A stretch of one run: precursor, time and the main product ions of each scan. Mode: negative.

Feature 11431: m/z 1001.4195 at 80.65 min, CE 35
743.412,100.00
485.240,66.55
742.528,58.20
484.147,25.20
451.289,23.33
407.230,20.32
699.333,12.79
983.419,12.27
709.313,11.95
725.243,11.88
467.161,11.57
372.765,4.17
987.002,4.10
389.175,4.02
957.772,3.63
325.327,3.50

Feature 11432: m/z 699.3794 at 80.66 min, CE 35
653.274,100.00
397.216,8.64

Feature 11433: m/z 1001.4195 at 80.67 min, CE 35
743.194,100.00
744.347,49.66
485.190,44.07
407.228,18.31
486.172,13.28
451.211,10.39
373.364,8.26
467.144,7.90
708.602,7.18
355.253,6.54
958.085,6.10
983.660,5.95
389.325,5.47
957.414,5.40
709.588,5.31
292.337,4.61
452.272,4.51
828.819,4.15
699.335,4.11
311.209,3.95
967.822,3.93
666.791,3.47
291.103,3.42
473.426,3.40
998.041,3.27
725.120,3.25
603.536,3.19
586.245,3.08

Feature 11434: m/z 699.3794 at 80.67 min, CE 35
654.323,100.00
653.256,31.23
682.469,7.11
631.580,6.98
276.189,5.91
398.340,5.43
309.240,5.11
423.444,4.90
397.314,4.55
656.258,4.38
275.104,3.43
462.313,3.42
595.598,3.10

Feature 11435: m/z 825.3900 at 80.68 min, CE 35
808.522,100.00
790.642,90.53
807.339,58.54
779.481,49.76
780.138,38.57
256.996,36.62
780.883,34.01
515.907,27.39
696.588,25.39
309.040,24.34
764.343,22.63
781.803,22.55
617.259,22.49
291.023,21.35
275.205,20.07
763.406,19.36
561.475,17.79
533.465,17.50
504.508,17.26
516.775,15.98
503.470,15.71
304.802,15.53
794.392,14.62
482.048,13.42
495.554,13.11
586.265,12.78
568.429,12.52
809.379,12.45
258.008,12.08
562.623,12.06
697.674,12.00
695.575,11.89
319.683,11.74
591.362,11.21
761.540,11.19
502.431,10.89

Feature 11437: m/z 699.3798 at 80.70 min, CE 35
653.333,100.00
397.246,5.98

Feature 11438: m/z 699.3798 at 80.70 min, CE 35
654.370,100.00
653.272,9.74
682.585,4.45
275.204,4.39
398.409,3.81
655.400,3.67
622.010,3.67
397.305,3.61

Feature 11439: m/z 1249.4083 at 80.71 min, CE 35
938.322,100.00
1130.244,82.03
939.366,32.03
937.291,27.37
1131.253,26.03
1129.461,24.22
625.315,19.09
1086.310,17.07
626.290,16.16
1112.499,15.52
1058.480,11.25
992.298,8.31
818.258,7.77
1111.845,6.49
774.381,6.41
966.122,5.14
1057.868,5.10
817.222,4.70
1087.371,4.51
1059.435,3.41
1085.459,3.20

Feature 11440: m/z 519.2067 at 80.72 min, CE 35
193.079,100.00
501.472,61.72
500.495,20.14
475.533,18.95
504.111,14.37
311.294,9.42
489.421,9.13
502.829,7.99
483.336,6.66
487.209,6.24
465.211,5.64
431.198,5.12
473.447,5.10
498.925,4.80
393.264,3.54
264.933,3.53
476.440,3.08

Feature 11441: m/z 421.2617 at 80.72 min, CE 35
357.377,100.00
375.182,84.72
377.332,58.64
339.360,52.05
403.411,28.83
389.129,27.93
402.670,22.64
191.090,17.99
321.160,17.53
291.318,13.22
349.405,11.67
227.279,10.43
383.400,9.66
269.236,8.62
176.012,7.73
343.392,7.64
362.077,7.12
359.266,6.23
372.938,5.18
341.286,5.10
239.272,4.87
276.311,4.58
182.957,3.82
414.989,3.36
287.198,3.13
347.167,3.06

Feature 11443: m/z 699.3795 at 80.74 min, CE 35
654.380,100.00
653.421,29.44
397.161,8.59
398.280,4.75
682.565,3.34
672.293,3.10

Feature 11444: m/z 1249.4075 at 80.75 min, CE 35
938.356,100.00
1130.183,93.80
937.499,48.07
939.343,26.46
1131.306,24.94
1086.280,23.17
1129.365,21.12
626.291,20.75
625.250,14.71
992.346,13.87
1112.519,12.68
1058.502,10.93
966.236,7.94
1057.864,7.40
1087.396,6.78
774.349,6.24
1111.720,5.04
818.337,4.75
773.109,3.73
1059.333,3.67
993.376,3.65
817.239,3.41
1085.239,3.27
746.451,3.23
745.388,3.18

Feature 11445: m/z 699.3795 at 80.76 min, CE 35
655.469,100.00
443.275,15.43
683.414,11.96
663.935,11.52
275.166,8.09
653.693,5.65
654.436,5.55
657.388,4.85
621.496,4.45
670.350,4.14
648.486,3.92
666.611,3.73
409.264,3.17

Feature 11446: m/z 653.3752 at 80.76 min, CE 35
397.253,100.00
415.323,19.07
515.300,10.36
235.077,8.22
305.078,6.04
287.110,4.31
253.197,3.96
501.147,3.42
635.217,3.28

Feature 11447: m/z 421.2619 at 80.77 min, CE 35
357.238,100.00
339.381,81.35
375.362,67.53
325.322,65.23
377.403,51.32
403.310,36.65
191.117,30.83
389.453,12.50
343.362,12.34
328.675,10.50
415.013,10.50
385.030,8.66
357.921,8.20
241.047,8.09
402.667,7.93
293.059,5.92
329.311,5.82
361.289,5.58
386.216,5.44
203.147,4.09
227.173,3.92
349.040,3.68
341.361,3.62
345.008,3.53
269.141,3.46
363.162,3.35
331.229,3.06

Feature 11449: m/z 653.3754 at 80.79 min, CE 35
397.169,100.00
415.219,24.69
515.385,14.62
305.174,5.67
287.170,5.09
234.997,4.06
569.228,3.92
606.749,3.78
617.028,3.10

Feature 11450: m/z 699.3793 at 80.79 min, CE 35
655.189,100.00
443.264,10.85
653.620,7.71
365.325,7.52
669.591,7.35
683.390,6.45
657.173,5.08
398.312,4.97
589.505,4.45
397.319,4.21
299.163,3.64
542.409,3.62
641.678,3.43
617.614,3.06

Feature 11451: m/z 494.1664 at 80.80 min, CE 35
287.226,100.00
327.167,91.75
456.217,86.38
387.371,49.37
475.791,48.46
458.275,46.53
343.405,37.94
174.921,23.47
447.868,21.57
325.349,20.96
457.435,20.12
371.198,18.62
431.283,17.54
479.348,16.54
369.255,14.01
299.355,13.92
465.654,11.06
315.158,10.92
263.722,9.77
375.188,8.80
344.244,8.73
419.313,8.22
272.234,8.20
439.814,6.66
403.267,6.20
183.168,5.59
467.711,5.51
258.857,5.23
462.351,4.51
341.328,4.36
214.984,3.86
406.226,3.63
237.986,3.62
271.309,3.62
474.084,3.43
402.140,3.20

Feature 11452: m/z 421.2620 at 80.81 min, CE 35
357.222,100.00
325.401,42.90
377.303,39.67
339.340,31.84
375.374,22.11
403.332,19.86
374.714,15.34
341.165,11.00
389.071,8.04
357.823,7.29
385.326,6.25
275.157,4.96
406.376,4.95
392.479,3.86
345.358,3.36
365.219,3.34
343.212,3.15
323.305,3.14
378.186,3.10

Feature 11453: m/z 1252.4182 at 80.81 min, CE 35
1131.271,100.00
939.383,86.33
938.464,48.58
1087.313,22.27
1132.311,17.91
1130.187,16.94
626.315,13.98
937.517,13.94
1113.440,12.74
940.245,12.41
1059.402,12.25
625.296,11.68
627.335,7.41
993.372,6.27
967.419,5.06
774.390,4.83
818.335,4.82
924.686,3.90
747.422,3.67
1086.077,3.49
1058.609,3.39
966.361,3.23
461.118,3.00

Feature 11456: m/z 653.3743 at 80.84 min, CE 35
397.263,100.00
415.294,41.31
515.257,27.34
305.232,5.98
609.402,4.90
235.195,4.60
607.033,3.59

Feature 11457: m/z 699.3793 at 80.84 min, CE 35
655.279,100.00
443.334,29.71
654.252,15.25
291.272,10.51
537.596,8.36
397.120,7.94
653.158,6.94
683.715,6.00
306.220,5.34
595.389,5.03
657.189,4.74
651.741,4.61
519.615,4.37
685.469,4.07
465.118,3.80
623.886,3.66
321.337,3.49
275.123,3.05

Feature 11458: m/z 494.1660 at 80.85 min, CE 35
287.247,100.00
387.298,66.11
456.175,56.54
327.180,47.78
458.111,40.67
343.180,33.01
370.815,22.28
325.214,22.00
448.305,21.47
431.282,18.25
479.437,15.61
449.246,14.55
433.326,13.40
447.199,13.22
475.567,11.85
413.304,10.95
175.043,10.00
274.126,9.93
481.884,9.43
313.191,8.89
259.262,8.47
477.290,7.72
357.154,7.64
285.342,7.60
403.360,6.96
367.368,6.84
342.265,6.74
215.158,6.12
476.261,5.74
304.326,4.62
269.160,4.47
202.778,4.12
432.353,4.06
358.890,3.85
329.267,3.72

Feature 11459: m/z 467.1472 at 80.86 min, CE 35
287.158,100.00
327.287,73.29
387.344,50.73
449.298,41.11
175.032,20.45
325.291,17.52
343.318,15.83
357.212,14.84
313.261,13.22
370.789,10.55
421.280,9.40
369.391,7.97
315.275,7.70
285.314,7.60
450.454,7.12
299.175,6.91
420.428,6.09
341.235,5.44
269.210,5.02
331.347,4.54
339.291,3.61
268.331,3.37
431.370,3.14

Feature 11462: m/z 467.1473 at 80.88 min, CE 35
287.214,100.00
327.232,73.05
387.268,59.52
175.036,35.79
449.352,33.74
343.340,16.47
369.424,13.35
450.369,12.04
370.830,11.52
313.241,10.62
430.811,10.11
403.406,10.01
285.344,8.23
341.160,7.82
299.302,7.45
422.192,6.34
434.930,5.75
315.234,5.74
421.359,5.07
325.303,5.04
243.252,3.74
359.232,3.33
201.161,3.25

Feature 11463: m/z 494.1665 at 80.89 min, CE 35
287.210,100.00
456.281,83.01
387.202,78.47
327.241,76.90
475.560,47.41
343.266,41.11
458.231,27.25
313.278,23.62
325.392,21.57
370.707,19.37
175.027,17.14
449.311,15.78
369.289,15.53
457.181,14.38
357.161,13.62
448.533,13.20
281.319,10.30
478.987,9.06
455.170,8.79
431.450,8.51
459.030,8.07
351.421,7.23
240.895,6.67
478.010,6.32
422.093,6.17
173.215,6.07
341.295,5.79
376.091,5.73
311.010,5.65
317.102,5.28
200.902,5.25
298.809,5.16
435.751,5.11
399.181,4.81
386.270,4.70
279.147,4.02

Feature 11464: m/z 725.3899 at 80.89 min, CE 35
553.508,100.00
255.263,48.24
679.259,47.00
241.014,45.75
391.304,42.85
571.410,28.27
297.105,23.63
531.227,19.63
469.227,19.23
594.438,18.68
693.267,17.82
223.091,15.54
660.234,10.28
706.890,8.64
681.562,6.74
516.966,5.85
487.338,5.83
325.055,5.58
546.293,5.55
690.380,5.06
305.373,4.56
358.901,4.49
402.900,4.10
415.264,4.01
471.168,3.73
710.049,3.72
593.053,3.49
702.822,3.37
636.341,3.30
497.602,3.16
431.095,3.00

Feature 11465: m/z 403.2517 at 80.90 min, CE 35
357.094,100.00
339.226,85.30
359.282,68.70
385.207,16.74
371.360,7.19
367.293,6.15
341.334,6.03
343.161,5.93
327.139,5.65
373.072,5.05
336.655,4.70
375.161,4.13
318.842,4.10
386.194,4.06
388.271,3.82
299.081,3.59
363.008,3.48
357.698,3.32
220.994,3.07
231.155,3.05
387.418,3.02

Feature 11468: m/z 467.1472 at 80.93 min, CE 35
327.291,100.00
287.325,96.78
387.279,52.49
449.155,28.20
343.268,26.59
175.049,23.19
369.281,19.31
313.220,17.05
371.153,14.95
325.310,12.50
285.274,11.45
299.253,10.79
357.368,9.67
431.471,9.08
422.982,7.43
403.393,7.06
341.155,6.23
450.337,5.40
359.274,4.92
329.401,4.02
430.863,3.94
331.212,3.47
217.166,3.39
177.068,3.24
421.371,3.21
215.180,3.18

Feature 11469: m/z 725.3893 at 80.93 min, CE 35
553.477,100.00
679.272,73.93
255.281,69.09
531.244,48.34
391.209,44.56
469.331,32.25
571.477,31.25
241.111,28.17
222.820,18.10
409.492,16.33
297.125,13.66
710.425,13.66
680.779,12.29
707.407,12.07
456.039,10.09
567.449,9.35
653.789,8.76
708.410,8.31
617.151,7.93
663.559,6.50
661.035,6.18
307.305,6.08
681.391,5.15
549.413,4.75
405.031,4.31
665.213,4.10
315.317,3.90
438.280,3.60
670.197,3.49
639.123,3.49
281.085,3.46
657.002,3.44
449.280,3.10
629.804,3.05

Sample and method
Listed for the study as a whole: Petroselinum crispum, blank sample
Mass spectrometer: LTQ-FT (Thermo Fisher Scientific)
Sample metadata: organism: Petroselinum crispum; cultivar: Paramount; tissue: root; treatment: cultivation shelf grown, 15N labeled
Project: LC-MS analysis of parsley
Repository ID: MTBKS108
